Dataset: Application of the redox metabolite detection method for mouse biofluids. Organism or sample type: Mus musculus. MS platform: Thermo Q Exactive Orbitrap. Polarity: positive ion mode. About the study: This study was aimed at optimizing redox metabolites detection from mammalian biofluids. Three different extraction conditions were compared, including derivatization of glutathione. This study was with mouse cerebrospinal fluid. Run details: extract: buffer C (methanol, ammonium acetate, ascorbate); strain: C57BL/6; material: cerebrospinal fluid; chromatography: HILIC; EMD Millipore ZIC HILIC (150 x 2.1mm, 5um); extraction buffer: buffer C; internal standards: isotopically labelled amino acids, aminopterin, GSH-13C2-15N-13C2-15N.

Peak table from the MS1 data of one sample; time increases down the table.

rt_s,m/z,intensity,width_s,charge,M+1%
651,469.000,7.4e4,22,-,-
651,329.028,4.7e4,22,-,-
651,596.937,3.1e4,13,-,-
651,234.028,2.6e4,35,-,-
651,362.211,2.5e4,17,-,-
651,84.044,2.5e4,11,-,-
651,236.113,2.3e4,15,-,-
651,708.487,2.3e4,15,-,-
651,441.008,2.1e4,11,-,-
653,728.965,8.2e4,39,-,-
653,685.001,7.2e4,22,-,-
653,241.066,7.0e4,31,-,-
653,311.028,6.6e4,31,-,-
653,574.957,4.4e4,17,-,-
653,502.971,4.1e4,20,-,-
653,692.992,3.8e4,11,-,-
653,193.002,3.8e4,22,-,-
653,312.167,3.5e4,70,-,-
653,552.974,3.2e4,15,-,-
653,144.102,2.7e4,17,-,-
653,412.962,2.2e4,17,-,-
653,115.123,2.1e4,11,-,-
653,139.075,2.1e4,11,-,-
653,485.001,1.9e4,9,-,-
653,172.141,1.8e4,9,-,-
653,131.118,1.6e4,9,-,-
655,712.998,7.4e4,37,-,-
655,447.018,5.5e4,13,-,-
655,295.050,5.3e4,33,-,-
655,367.035,4.7e4,26,-,-
655,439.020,4.6e4,22,-,-
655,490.982,4.4e4,37,-,-
655,442.063,4.2e4,13,-,-
655,350.326,4.0e4,197,-,-
655,462.990,3.7e4,13,-,-
655,122.060,3.1e4,33,-,-
655,225.072,3.1e4,39,-,-
655,168.123,2.9e4,15,-,-
655,458.035,2.8e4,9,-,-
655,218.051,2.8e4,24,-,-
655,408.006,2.0e4,13,-,-
655,140.126,2.0e4,11,-,-
655,191.111,1.7e4,11,-,-
657,389.017,6.3e4,37,-,-
657,177.039,5.8e4,28,-,-
657,214.180,4.4e4,153,-,-
657,101.071,4.3e4,90,-,-
657,186.149,3.9e4,85,-,-
657,208.045,3.8e4,37,-,-
657,313.051,3.5e4,28,-,-
657,489.085,3.0e4,13,-,-
657,336.310,2.5e4,11,-,-
657,297.039,2.5e4,17,-,-
657,700.964,2.5e4,15,-,-
657,157.122,2.4e4,11,-,-
657,158.118,2.2e4,9,-,-
657,122.096,2.2e4,20,-,-
657,230.139,2.1e4,11,-,-
657,278.268,2.1e4,13,-,-
657,297.058,2.0e4,9,-,-
660,330.029,4.4e4,35,-,-
660,558.979,3.7e4,28,-,-
660,714.970,2.7e4,15,-,-
660,160.120,2.7e4,66,-,-
660,138.055,2.4e4,11,-,-
660,332.005,2.3e4,18,-,-
660,237.169,2.2e4,9,-,-
660,512.415,2.1e4,9,-,-
660,248.983,1.6e4,11,-,-
662,484.000,7.2e4,39,-,-
662,352.055,4.4e4,28,-,-
662,74.060,3.2e4,20,-,-
662,186.185,2.9e4,13,-,-
662,220.182,2.2e4,11,-,-
664,257.044,6.5e4,46,-,-
664,404.995,5.6e4,31,-,-
664,138.091,3.1e4,18,-,-
664,101.060,2.9e4,15,-,-
664,126.055,2.7e4,9,-,-
664,169.086,2.0e4,20,-,-
664,309.227,2.0e4,9,-,-
664,177.024,1.6e4,9,-,-
666,196.982,8.0e4,39,-,-
666,490.124,6.6e4,17,-,-
666,90.091,6.5e4,37,-,-
666,185.092,4.2e4,28,-,-
666,132.102,3.0e4,17,-,-
666,614.482,3.0e4,15,-,-
666,87.092,2.4e4,9,-,-
666,193.122,2.3e4,42,-,-
666,400.254,2.3e4,15,-,-
666,223.063,2.3e4,18,-,-
666,520.436,2.3e4,9,-,-
666,254.175,2.2e4,9,-,-
666,722.950,2.0e4,9,-,-
668,294.007,5.9e4,33,-,-
668,317.032,4.0e4,39,-,-
668,280.104,3.0e4,68,-,-
668,166.064,2.6e4,9,-,-
668,332.999,2.4e4,28,-,-
668,236.113,2.4e4,13,-,-
668,106.086,2.0e4,20,-,-
670,356.966,5.2e4,44,-,-
670,327.078,4.6e4,39,-,-
670,150.027,3.4e4,85,-,-
670,380.336,3.2e4,9,-,-
670,230.140,3.2e4,22,-,-
670,124.040,3.1e4,70,-,-
670,102.091,2.9e4,59,-,-
670,229.235,2.9e4,13,-,-
670,410.999,2.8e4,11,-,-
670,203.143,2.5e4,9,-,-
670,188.129,2.1e4,9,-,-
670,185.154,2.1e4,20,-,-
670,464.143,1.9e4,9,-,-
670,434.944,1.9e4,11,-,-
673,492.404,7.3e4,184,-,-
673,580.322,5.7e4,35,-,-
673,167.081,5.6e4,85,-,-
673,334.984,4.6e4,37,-,-
673,600.519,4.1e4,26,-,-
673,148.025,4.0e4,33,-,-
673,178.035,4.0e4,59,-,-
673,374.062,4.0e4,24,-,-
673,305.097,3.9e4,11,-,-
673,424.363,3.8e4,55,-,-
673,535.265,3.7e4,55,-,-
673,150.128,3.5e4,57,-,-
673,166.097,3.5e4,20,-,-
673,253.179,3.4e4,42,-,-
673,449.366,3.3e4,22,-,-
673,417.040,3.3e4,18,-,-
673,256.263,3.2e4,50,-,-
673,109.101,3.2e4,35,-,-
673,570.456,3.0e4,39,-,-
673,168.123,2.8e4,44,-,-
673,170.129,2.7e4,44,-,-
673,111.055,2.7e4,28,-,-
673,708.487,2.7e4,37,-,-
673,72.081,2.6e4,22,-,-
673,75.093,2.1e4,13,-,-
673,588.446,2.1e4,22,-,-
673,665.465,2.1e4,9,-,-
673,759.220,2.1e4,13,-,-
675,240.033,5.0e4,33,-,-
675,482.405,4.9e4,151,-,-
675,444.331,3.7e4,63,-,-
675,139.075,2.5e4,15,-,-
675,362.210,2.5e4,22,-,-
675,185.117,2.3e4,33,-,-
675,222.112,2.0e4,9,-,-
677,309.984,8.1e4,31,-,-
677,190.050,2.3e4,15,-,-
677,577.413,2.1e4,9,-,-
679,280.162,1.9e4,11,-,-
681,98.984,4.5e4,59,-,-
681,327.252,3.4e4,26,-,-
681,427.094,3.1e4,9,-,-
681,287.221,2.7e4,31,-,-
681,164.128,2.6e4,24,-,-
681,142.086,2.3e4,15,-,-
681,317.149,2.1e4,9,-,-
681,314.967,2.0e4,11,-,-
684,308.950,6.6e4,24,-,-
684,202.990,5.0e4,24,-,-
684,260.196,3.8e4,18,-,-
684,493.408,3.2e4,13,-,-
684,211.169,2.8e4,37,-,-
684,290.948,2.7e4,11,-,-
684,183.102,2.6e4,13,-,-
684,101.060,2.5e4,18,-,-
684,225.072,2.4e4,24,-,-
684,256.010,2.3e4,9,-,-
684,141.139,2.2e4,18,-,-
684,518.432,2.2e4,20,-,-
684,132.102,2.1e4,39,-,-
684,172.141,2.0e4,9,-,-
684,372.951,2.0e4,11,-,-
686,292.973,4.9e4,28,-,-
686,240.142,3.9e4,125,-,-
686,72.081,3.3e4,11,-,-
686,183.149,3.2e4,24,-,-
686,297.058,3.1e4,31,-,-
686,244.190,2.9e4,107,-,-
686,223.063,2.7e4,9,-,-
686,111.055,2.6e4,37,-,-
686,139.075,2.5e4,13,-,-
686,246.001,2.3e4,20,-,-
686,221.003,2.3e4,9,-,-
686,159.149,2.3e4,37,-,-
686,125.096,2.1e4,26,-,-
686,205.155,2.1e4,18,-,-
688,169.134,3.7e4,53,-,-
688,186.944,3.5e4,18,-,-
688,460.269,2.9e4,37,-,-
688,203.223,2.8e4,18,-,-
688,250.051,2.6e4,15,-,-
690,265.111,6.5e4,31,-,-
690,214.032,4.2e4,13,-,-
690,526.431,4.1e4,42,-,-
690,261.121,3.3e4,15,-,-
690,145.170,3.3e4,22,-,-
690,557.246,3.3e4,13,-,-
690,472.339,3.2e4,31,-,-
690,305.268,3.1e4,59,-,-
690,229.235,2.6e4,26,-,-
690,220.177,2.6e4,31,-,-
690,160.181,2.5e4,13,-,-
690,380.336,2.4e4,20,-,-
690,117.139,2.2e4,13,-,-
690,172.097,2.2e4,24,-,-
690,118.068,2.2e4,9,-,-
690,197.009,1.6e4,13,-,-
690,127.112,1.5e4,9,-,-
692,249.108,4.7e4,15,-,-
692,465.376,4.4e4,218,-,-
692,231.097,4.3e4,9,-,-
692,294.227,3.6e4,57,-,-
692,600.519,3.3e4,22,-,-
692,372.065,3.3e4,114,-,-
692,96.957,3.3e4,22,-,-
692,87.092,2.4e4,13,-,-
692,157.122,2.4e4,26,-,-
692,75.093,2.4e4,11,-,-
692,612.181,2.3e4,37,-,-
692,464.144,2.0e4,18,-,-
692,181.122,2.0e4,11,-,-
692,197.154,1.9e4,24,-,-
692,280.162,1.9e4,18,-,-
692,191.111,1.8e4,15,-,-
695,172.922,3.0e4,13,-,-
695,253.179,2.8e4,35,-,-
695,138.091,2.8e4,64,-,-
695,178.123,2.7e4,24,-,-
695,332.005,2.5e4,57,-,-
695,131.086,2.5e4,44,-,-
695,170.118,2.4e4,24,-,-
695,252.123,2.2e4,22,-,-
695,153.127,2.0e4,15,-,-
697,366.985,4.5e4,11,-,-
697,193.008,4.3e4,22,-,-
697,211.002,4.3e4,15,-,-
697,125.038,4.0e4,26,-,-
697,215.973,3.9e4,15,-,-
697,191.958,3.6e4,13,-,-
697,179.064,3.5e4,59,-,-
697,166.046,2.2e4,18,-,-
697,209.969,2.2e4,11,-,-
697,193.122,2.0e4,28,-,-
699,195.025,6.9e4,15,-,-
699,211.019,6.6e4,18,-,-
699,255.008,6.6e4,20,-,-
699,190.924,4.9e4,18,-,-
699,268.925,4.7e4,13,-,-
699,134.966,4.6e4,13,-,-
699,253.103,4.6e4,18,-,-
699,358.980,4.5e4,46,-,-
699,121.040,4.4e4,63,-,-
699,173.165,3.9e4,88,-,-
699,166.107,3.9e4,74,-,-
699,281.953,3.9e4,11,-,-
699,268.913,3.4e4,9,-,-
699,303.935,3.1e4,11,-,-
699,198.112,3.0e4,46,-,-
699,233.174,3.0e4,64,-,-
699,166.098,2.9e4,26,-,-
699,125.107,2.9e4,37,-,-
699,190.050,2.8e4,9,-,-
699,115.123,2.6e4,15,-,-
699,287.957,2.6e4,9,-,-
699,72.081,2.4e4,13,-,-
699,222.112,2.4e4,18,-,-
699,219.005,2.0e4,9,-,-
699,154.123,1.6e4,15,-,-
701,231.950,5.1e4,15,-,-
701,175.144,4.0e4,20,-,-
701,154.086,3.2e4,88,-,-
701,109.101,2.3e4,26,-,-
701,156.102,2.1e4,13,-,-
701,352.903,2.1e4,9,-,-
703,193.991,3.0e4,13,-,-
703,127.075,2.9e4,33,-,-
703,206.067,2.8e4,59,-,-
703,214.939,2.7e4,13,-,-
703,685.202,2.6e4,13,-,-
703,226.097,2.2e4,9,-,-
703,493.408,1.7e4,11,-,-
706,125.038,3.3e4,9,-,-
706,234.149,2.3e4,18,-,-
706,374.957,2.3e4,15,-,-
706,184.949,2.2e4,13,-,-
706,121.101,2.0e4,11,-,-
708,221.149,5.4e4,18,-,-
708,641.148,5.1e4,15,-,-
708,310.086,4.8e4,15,-,-
708,435.300,4.4e4,118,-,-
708,437.345,3.8e4,101,-,-
708,408.272,3.7e4,70,-,-
708,573.491,2.8e4,9,-,-
708,120.044,2.8e4,50,-,-
708,160.120,2.6e4,11,-,-
708,276.897,2.6e4,9,-,-
708,183.102,2.3e4,26,-,-
708,317.149,2.3e4,26,-,-
708,308.279,2.2e4,11,-,-
708,118.068,2.0e4,13,-,-
708,220.133,2.0e4,9,-,-
708,278.268,1.9e4,11,-,-
710,169.122,3.7e4,90,-,-
710,613.158,2.8e4,11,-,-
710,518.432,1.8e4,9,-,-
712,180.894,3.4e4,13,-,-
712,153.127,2.7e4,24,-,-
712,183.965,2.6e4,11,-,-
712,236.985,2.3e4,15,-,-
712,198.896,2.1e4,13,-,-
712,159.157,1.7e4,9,-,-
714,204.913,6.0e4,15,-,-
714,260.001,5.8e4,15,-,-
714,239.922,5.7e4,18,-,-
714,240.956,5.1e4,15,-,-
714,224.979,5.0e4,18,-,-
714,218.975,4.5e4,18,-,-
714,244.023,3.6e4,15,-,-
714,223.945,3.5e4,15,-,-
714,389.032,3.4e4,18,-,-
714,226.159,2.5e4,15,-,-
714,230.140,2.1e4,18,-,-
714,188.129,2.1e4,20,-,-
714,143.048,1.9e4,9,-,-
714,422.337,1.4e4,11,-,-
716,384.077,5.2e4,15,-,-
716,238.888,3.6e4,15,-,-
716,202.997,3.1e4,11,-,-
716,468.389,2.6e4,35,-,-
716,612.181,2.4e4,22,-,-
716,180.044,2.3e4,46,-,-
716,220.177,2.2e4,11,-,-
716,535.264,2.0e4,11,-,-
716,199.930,1.9e4,9,-,-
716,332.999,1.7e4,9,-,-
716,218.984,1.5e4,9,-,-
716,120.089,1.3e4,9,-,-
719,101.060,3.1e4,57,-,-
719,185.117,2.5e4,37,-,-
719,128.071,2.2e4,18,-,-
719,211.169,2.2e4,18,-,-
719,174.040,2.0e4,13,-,-
719,157.086,1.8e4,9,-,-
721,125.038,4.0e4,24,-,-
721,221.003,2.6e4,11,-,-
721,220.133,2.5e4,18,-,-
721,758.219,2.5e4,13,-,-
721,280.162,2.0e4,15,-,-
721,289.273,1.9e4,24,-,-
721,217.950,1.8e4,11,-,-
721,181.122,1.7e4,9,-,-
721,115.075,1.6e4,11,-,-
723,297.057,5.0e4,31,-,-
723,196.980,3.0e4,31,-,-
723,180.110,2.7e4,13,-,-
723,129.066,2.3e4,22,-,-
723,118.068,2.3e4,11,-,-
723,375.937,1.9e4,18,-,-
723,274.040,1.9e4,11,-,-
723,260.912,1.7e4,9,-,-
723,274.944,1.5e4,9,-,-
723,187.133,1.5e4,9,-,-
725,236.998,5.5e4,22,-,-
725,172.097,2.9e4,37,-,-
725,273.960,1.7e4,9,-,-
725,166.046,1.5e4,11,-,-
727,164.930,4.9e4,81,-,-
727,488.300,3.2e4,15,-,-
727,278.012,3.1e4,31,-,-
727,327.078,2.9e4,39,-,-
727,277.179,2.7e4,13,-,-
727,90.091,2.6e4,48,-,-
727,106.086,2.4e4,13,-,-
727,138.055,2.4e4,28,-,-
727,197.017,2.3e4,15,-,-
727,139.075,2.3e4,13,-,-
727,588.446,2.3e4,37,-,-
727,493.407,2.1e4,11,-,-
730,214.032,7.6e4,120,-,-
730,312.167,3.3e4,35,-,-
730,305.268,2.9e4,28,-,-
730,109.101,2.9e4,9,-,-
730,122.096,2.6e4,57,-,-
730,74.060,2.3e4,33,-,-
730,125.107,2.1e4,20,-,-
730,400.305,2.1e4,9,-,-
730,117.102,1.9e4,31,-,-
730,533.387,1.8e4,15,-,-
732,147.076,7.4e4,11,-,-
732,221.003,5.4e4,9,-,-
732,231.097,5.0e4,11,-,-
732,230.139,3.3e4,11,-,-
732,535.264,3.3e4,18,-,-
732,493.350,3.2e4,55,-,-
